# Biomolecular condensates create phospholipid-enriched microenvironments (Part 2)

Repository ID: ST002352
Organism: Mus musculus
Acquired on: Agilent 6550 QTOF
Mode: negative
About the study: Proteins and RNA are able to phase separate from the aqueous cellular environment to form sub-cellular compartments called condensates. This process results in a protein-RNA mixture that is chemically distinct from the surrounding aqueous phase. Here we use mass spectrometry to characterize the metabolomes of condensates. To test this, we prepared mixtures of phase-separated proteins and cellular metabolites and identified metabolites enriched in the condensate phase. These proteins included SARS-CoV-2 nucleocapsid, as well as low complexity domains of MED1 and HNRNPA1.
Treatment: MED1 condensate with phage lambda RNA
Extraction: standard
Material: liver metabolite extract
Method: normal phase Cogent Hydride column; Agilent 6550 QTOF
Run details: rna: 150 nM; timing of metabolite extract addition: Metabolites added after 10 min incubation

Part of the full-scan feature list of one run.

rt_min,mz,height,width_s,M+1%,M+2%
1.42,337.142,2.9e4,6,-,-
1.42,166.051,2.4e4,4,-,-
1.42,532.017,1.0e4,9,-,-
1.44,165.980,3.6e4,6,-,-
1.44,352.009,1.7e4,29,-,-
1.44,686.420,1.6e4,4,-,-
1.45,261.011,3.6e4,18,-,-
1.45,167.986,3.5e4,6,-,-
1.45,369.301,3.5e4,4,-,-
1.45,355.285,3.0e4,5,-,-
1.45,309.169,2.8e4,12,-,-
1.45,373.007,2.4e4,29,-,-
1.45,690.260,2.3e4,9,83,-
1.45,323.128,1.9e4,11,-,-
1.45,391.252,1.4e4,4,-,-
1.47,545.186,4.0e4,5,-,-
1.47,341.270,4.0e4,5,-,-
1.47,309.171,3.9e4,10,-,-
1.47,376.989,3.3e4,37,-,-
1.47,327.254,2.9e4,7,-,-
1.47,278.153,2.7e4,5,-,-
1.47,535.247,2.3e4,7,-,-
1.47,383.280,1.6e4,4,-,-
1.47,263.002,1.5e4,21,-,-
1.47,375.004,1.3e4,23,-,-
1.47,520.019,1.1e4,8,-,-
1.49,155.009,4.3e4,8,-,-
1.49,313.238,4.2e4,8,-,-
1.49,184.018,3.4e4,4,-,-
1.49,289.074,3.0e4,6,-,-
1.49,551.242,2.9e4,8,-,-
1.49,121.030,2.9e4,7,-,-
1.49,339.158,2.6e4,4,-,-
1.49,144.004,2.4e4,4,-,-
1.49,253.050,2.3e4,5,-,-
1.49,285.046,1.5e4,12,-,-
1.49,289.006,1.4e4,17,-,-
1.49,350.010,1.2e4,24,-,-
1.49,250.996,1.2e4,9,-,-
1.49,448.018,1.2e4,14,-,-
